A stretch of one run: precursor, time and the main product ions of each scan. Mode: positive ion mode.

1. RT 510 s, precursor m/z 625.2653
{"productMz": [622.0287, 623.0317, 540.0068, 477.9878, 558.0150],
 "height": [100, 26, 14, 5, 5]}

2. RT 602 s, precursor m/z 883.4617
{"productMz": [883.4619, 605.2347, 305.9794, 745.4753, 323.1965, 606.2346, 881.7581],
 "height": [100, 12, 9, 4, 4, 3, 3]}

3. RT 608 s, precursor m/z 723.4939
{"productMz": [148.9957, 723.4964, 597.4860, 599.5019, 601.5167, 575.5041, 598.4908, 576.5073, 467.2520, 109.1010, 183.0395, 721.4822, 337.2740, 443.2503],
 "height": [100, 82, 53, 37, 34, 28, 22, 16, 13, 10, 9, 8, 7, 7]}

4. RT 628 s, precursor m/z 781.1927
{"productMz": [781.1882, 184.0726, 355.0725, 357.0666, 356.0699, 285.0083, 300.0581, 299.0620, 223.0600, 371.0990, 359.0272, 360.0297, 373.1056, 358.0650],
 "height": [100, 16, 11, 10, 9, 9, 8, 6, 6, 6, 6, 6, 6, 5]}

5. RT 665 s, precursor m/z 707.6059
{"productMz": [707.6054, 705.5900],
 "height": [100, 6]}

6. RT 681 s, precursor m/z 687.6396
{"productMz": [687.6400, 685.4356, 685.6151],
 "height": [100, 75, 11]}

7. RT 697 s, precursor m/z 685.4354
{"productMz": [685.4350, 685.5098],
 "height": [100, 4]}

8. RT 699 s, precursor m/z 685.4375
{"productMz": [685.4374],
 "height": [100]}

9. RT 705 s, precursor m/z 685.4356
{"productMz": [685.4355],
 "height": [100]}

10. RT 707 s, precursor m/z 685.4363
{"productMz": [685.4362],
 "height": [100]}

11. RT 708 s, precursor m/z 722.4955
{"productMz": [685.4368, 686.4397, 551.3289, 607.3907, 495.2646, 663.4539, 608.3948],
 "height": [100, 25, 11, 10, 7, 7, 4]}

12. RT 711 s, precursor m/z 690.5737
{"productMz": [687.4434, 690.5728, 467.4142, 688.4408, 439.3679, 468.4127, 461.3579, 489.3933, 233.1572],
 "height": [100, 78, 23, 19, 13, 10, 10, 8, 7]}

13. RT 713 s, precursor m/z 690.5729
{"productMz": [687.4457, 690.5688, 467.4081, 688.4493, 687.1400, 489.3899, 439.3763, 687.8095, 183.1734, 433.3283, 411.3557, 461.3532, 440.3809, 523.4725],
 "height": [100, 84, 34, 30, 23, 22, 14, 14, 11, 10, 9, 9, 8, 8]}

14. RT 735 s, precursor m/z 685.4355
{"productMz": [685.4349, 311.2852],
 "height": [100, 3]}

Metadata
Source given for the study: food metagenome
Acquired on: maXis
Study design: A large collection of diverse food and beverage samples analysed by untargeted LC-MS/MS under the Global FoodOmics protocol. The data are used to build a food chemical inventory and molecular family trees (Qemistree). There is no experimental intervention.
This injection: method: dilution 1x
Project: GFOP - subsets - Qemistree
Tags: food, global foodomics
